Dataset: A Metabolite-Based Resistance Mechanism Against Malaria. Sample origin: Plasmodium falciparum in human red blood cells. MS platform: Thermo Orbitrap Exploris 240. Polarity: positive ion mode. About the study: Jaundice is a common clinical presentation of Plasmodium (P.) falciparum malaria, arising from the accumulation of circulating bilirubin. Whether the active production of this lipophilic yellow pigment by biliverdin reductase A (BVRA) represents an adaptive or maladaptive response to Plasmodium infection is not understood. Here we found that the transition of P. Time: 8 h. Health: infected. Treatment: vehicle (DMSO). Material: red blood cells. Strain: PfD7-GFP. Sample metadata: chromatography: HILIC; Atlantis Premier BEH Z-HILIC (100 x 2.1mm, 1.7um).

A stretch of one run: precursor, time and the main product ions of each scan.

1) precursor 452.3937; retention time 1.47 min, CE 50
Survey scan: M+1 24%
20-100% at m/z 89.0598; 221.7824; 62.5090; 127.6989; 81.6054; 149.7227.

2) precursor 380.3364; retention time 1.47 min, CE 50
20-100% at m/z 221.3346; 120.6862; 100.5312; 143.5246.

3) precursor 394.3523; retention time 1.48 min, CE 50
20-100% at m/z 300.7258; 190.5816; 71.5975; 98.8011; 121.9359; 255.3188; 287.3861.

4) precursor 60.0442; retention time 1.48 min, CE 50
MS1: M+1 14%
20-100% at m/z 60.0443; 43.0178.
0-5% at m/z 42.0338.

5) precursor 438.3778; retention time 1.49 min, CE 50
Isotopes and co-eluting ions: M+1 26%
20-100% at m/z 89.0597; 342.0045; 241.3237; 197.6944; 104.8650.

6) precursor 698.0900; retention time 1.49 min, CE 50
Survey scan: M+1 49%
20-100% at m/z 518.1553; 503.1306; 496.1359; 636.0966; 582.0795; 511.1572; 654.1058.
5-20% at m/z 516.1394; 508.1457; 509.1419; 492.1367; 600.0869; 495.1276; 493.1171; 617.1779; 559.1700; 618.1800; 626.0598.

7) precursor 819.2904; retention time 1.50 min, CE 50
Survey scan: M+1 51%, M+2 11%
20-100% at m/z 616.1760; 557.1625; 498.1495; 497.1410.
5-20% at m/z 483.1264.
0-5% at m/z 657.2045; 482.1150.

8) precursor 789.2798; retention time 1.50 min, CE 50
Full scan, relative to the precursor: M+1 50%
20-100% at m/z 557.1624; 498.1493; 616.1744; 139.1672; 738.6287.

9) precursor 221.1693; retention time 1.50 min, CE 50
20-100% at m/z 58.0651; 81.0700; 102.0914; 167.9828.

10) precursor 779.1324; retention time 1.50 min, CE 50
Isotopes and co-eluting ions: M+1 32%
20-100% at m/z 99.2324; 94.2195; 119.0158; 327.5137; 555.1863; 101.8588; 83.3714; 147.6423.

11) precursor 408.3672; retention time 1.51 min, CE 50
20-100% at m/z 60.7117; 151.1999; 97.3525; 62.4923; 236.7073; 213.0748; 82.6715; 80.1395; 77.3726.

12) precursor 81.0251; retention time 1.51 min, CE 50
20-100% at m/z 65.9935; 63.0064.
5-20% at m/z 42.0338; 64.0140.
0-5% at m/z 61.0105.
